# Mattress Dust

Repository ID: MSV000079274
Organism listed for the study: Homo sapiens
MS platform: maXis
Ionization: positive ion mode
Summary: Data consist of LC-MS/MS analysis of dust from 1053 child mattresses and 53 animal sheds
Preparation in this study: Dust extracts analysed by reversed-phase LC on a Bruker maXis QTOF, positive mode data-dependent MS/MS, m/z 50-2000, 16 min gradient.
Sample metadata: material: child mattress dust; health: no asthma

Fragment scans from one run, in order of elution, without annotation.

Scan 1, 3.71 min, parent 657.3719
657.3673	100

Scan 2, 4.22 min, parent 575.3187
575.3137	100
572.2999	9
572.8195	5

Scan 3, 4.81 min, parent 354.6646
107.0491	100
298.0956	37
280.0848	26
316.1050	25
163.1109	25
262.0753	20
206.0112	13
224.1277	12
108.0536	10
224.0226	9

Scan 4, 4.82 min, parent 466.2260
107.0497	100
163.1108	50
246.1108	49
298.0957	46
224.1266	42
280.0846	38
316.1064	32
262.0745	29
243.0999	22
299.0952	13

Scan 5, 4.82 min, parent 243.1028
107.0491	100
206.0111	11
163.1073	11
122.0607	8
163.0065	8
224.0207	8
108.0527	8
200.1998	6
150.0530	5
190.0282	5

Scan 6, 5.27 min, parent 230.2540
230.2501	100
186.2213	10
184.2063	3
90.0923	2
187.2246	2

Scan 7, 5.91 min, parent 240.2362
240.2322	100
183.1751	18
109.1010	9
95.0855	7
184.1758	4

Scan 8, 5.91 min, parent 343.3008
240.2350	100
241.2364	39
183.1747	17
240.7418	5
109.1016	5

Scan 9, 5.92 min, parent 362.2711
240.2319	100
307.2715	73
262.2126	42
126.0527	16
241.2350	12
314.2002	9
183.1729	9
109.0984	8
337.2512	7
355.2584	6

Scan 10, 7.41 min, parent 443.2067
443.2047	100
142.9389	20
195.0615	8
363.2426	6
419.1803	3

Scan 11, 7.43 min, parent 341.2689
282.2778	100
283.2823	20
255.2291	16
326.3044	14
327.3006	4

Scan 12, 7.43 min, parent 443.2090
443.2038	100
142.9375	16
363.2453	8
364.2477	3
193.0637	3
195.0579	2
339.2444	2

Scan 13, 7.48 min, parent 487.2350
487.2306	100
419.1768	22
142.9375	11
383.1563	10
437.1887	8
367.2832	8
407.2738	7
401.1671	7
365.1441	6
402.1760	4

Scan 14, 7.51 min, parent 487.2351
487.2308	100
419.1747	32
383.1553	19
401.1665	12
420.1801	11
142.9379	10
365.1430	8
437.1887	7
367.2808	7
407.2710	7

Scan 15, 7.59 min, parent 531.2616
531.2567	100
411.3031	11
142.9383	7
413.3282	5
451.2941	4

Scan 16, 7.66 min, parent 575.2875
575.2831	100
455.3328	13
142.9365	6

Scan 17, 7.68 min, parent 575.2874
575.2842	100
455.3340	8
495.3301	5
456.3365	3

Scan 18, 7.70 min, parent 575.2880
575.2828	100
455.3337	10
495.3238	4
239.0873	2
456.3380	2

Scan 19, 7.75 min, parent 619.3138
619.3123	100
499.3614	10
539.3588	3

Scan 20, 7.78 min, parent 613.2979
613.2934	100
533.3372	43
534.3406	16
233.0716	14
489.3140	9
207.0533	8
277.0962	7
163.0282	5
401.2614	5
251.0811	4

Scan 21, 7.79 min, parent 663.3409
663.3378	100
543.3881	4
544.3910	2
661.4537	1

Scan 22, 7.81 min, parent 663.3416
663.3378	100
543.3896	4
544.3945	1
661.4471	1
583.3825	1
661.0837	1
561.3969	1

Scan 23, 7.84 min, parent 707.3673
707.3625	100
587.4163	3
607.4309	3
605.4218	1
606.4318	1
588.4189	1
705.4736	1

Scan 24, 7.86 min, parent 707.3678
707.3627	100
587.4098	3
607.4282	2
605.4244	1
588.4133	1
705.4557	1
608.4274	1
606.4289	1
239.0897	1
705.4096	1

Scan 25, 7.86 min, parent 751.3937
751.3889	100
651.4465	3
631.4409	3
650.4506	2
649.4321	2

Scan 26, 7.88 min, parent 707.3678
707.3650	100
587.4172	3
588.4190	2
607.4265	2
133.0852	2
605.4290	2
606.4252	1

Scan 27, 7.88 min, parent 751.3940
751.3890	100
631.4418	3
650.4656	2
651.4695	2

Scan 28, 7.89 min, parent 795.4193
795.4167	100
694.4759	3

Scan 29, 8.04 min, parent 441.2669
228.2056	100
227.2053	89
438.2556	77

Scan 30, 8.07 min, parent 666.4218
666.4193	100
663.4390	16
664.4374	11
144.0749	6

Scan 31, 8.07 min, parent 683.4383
683.4317	100

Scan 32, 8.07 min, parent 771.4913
771.4822	100

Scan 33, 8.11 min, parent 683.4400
683.4357	100

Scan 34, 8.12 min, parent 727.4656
727.4595	100

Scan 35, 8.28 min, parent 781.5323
781.5257	100

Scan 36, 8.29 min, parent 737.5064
737.5021	100
383.1833	2

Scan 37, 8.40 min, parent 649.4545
649.4485	100
385.1766	5

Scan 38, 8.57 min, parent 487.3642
487.3586	100
449.2484	5
467.2460	3

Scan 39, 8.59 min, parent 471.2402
471.2352	100
142.9389	19
391.2831	6
195.0576	3
347.2475	2

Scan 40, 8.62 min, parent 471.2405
471.2368	100
142.9378	19
391.2798	5
169.0426	2

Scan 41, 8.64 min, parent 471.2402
471.2358	100
142.9379	18
391.2757	7
351.2940	3
367.2886	3
195.0569	2

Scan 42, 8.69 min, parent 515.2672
515.2626	100
142.9381	12
395.3096	5
435.3053	3
411.3072	1
396.3171	1
160.9481	1
144.9346	1
133.0868	1
436.3070	1

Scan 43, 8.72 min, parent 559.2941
559.2880	100
439.3396	9
142.9377	4
479.3309	4
440.3413	3
480.3442	1
391.2738	1
455.3308	1

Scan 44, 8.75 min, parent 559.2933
559.2894	100
439.3372	14
440.3480	6
142.9377	5
324.3196	3
556.3571	3
480.3381	3

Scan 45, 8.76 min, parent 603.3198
603.3159	100
483.3698	9
484.3682	2

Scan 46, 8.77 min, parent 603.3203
603.3155	100
483.3662	9
484.3695	4
523.3613	3

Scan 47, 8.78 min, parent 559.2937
559.2906	100
439.3371	13
479.3247	6
440.3373	5

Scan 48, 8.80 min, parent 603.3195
603.3166	100
483.3676	8
523.3611	4
484.3710	4
142.9393	2
524.3593	2
239.0818	2

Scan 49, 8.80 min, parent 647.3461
647.3404	100
527.3992	5
567.3768	2

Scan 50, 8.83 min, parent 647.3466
647.3417	100
527.3934	6
645.4036	2
528.4007	1

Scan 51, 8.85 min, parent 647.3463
647.3404	100
527.3954	5
528.3954	3
567.3849	2
142.9394	1

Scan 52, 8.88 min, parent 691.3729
691.3669	100
571.4153	6
658.9098	2
572.4217	2
283.2575	2
658.4136	1

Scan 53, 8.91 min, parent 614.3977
614.3918	100
333.1874	4
144.0751	3
133.0857	2
377.2097	2
177.1131	2
457.3038	2
166.0903	2
548.3397	2
289.1660	2

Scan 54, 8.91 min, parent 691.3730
691.3661	100
571.4203	5

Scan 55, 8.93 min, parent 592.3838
592.3784	100
177.1120	2
589.8655	2
144.0739	2
589.3761	2
166.0880	2
133.0877	2
377.2133	2
333.1938	2
590.3743	2

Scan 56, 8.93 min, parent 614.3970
614.3907	100
177.1132	5
611.3809	4

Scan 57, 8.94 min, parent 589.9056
377.2163	100
144.0756	97
133.0846	96
177.1122	88
333.1919	81
289.1622	63
166.0870	51
331.1692	45
285.2753	42

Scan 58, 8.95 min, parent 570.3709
570.3663	100
133.0859	3
333.1862	3
144.0748	2
166.0884	2
177.1107	2
567.3672	2
421.2420	2
377.2114	1
568.3561	1

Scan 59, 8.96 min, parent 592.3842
592.3773	100
333.1816	6
177.1082	4
589.4297	4
589.3734	4
133.0834	3

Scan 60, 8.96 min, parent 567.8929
177.1102	100
133.0860	66
333.1832	53
166.0887	49
144.0762	41
377.2140	37
289.1542	33
210.1148	30
545.3563	22
221.1353	22
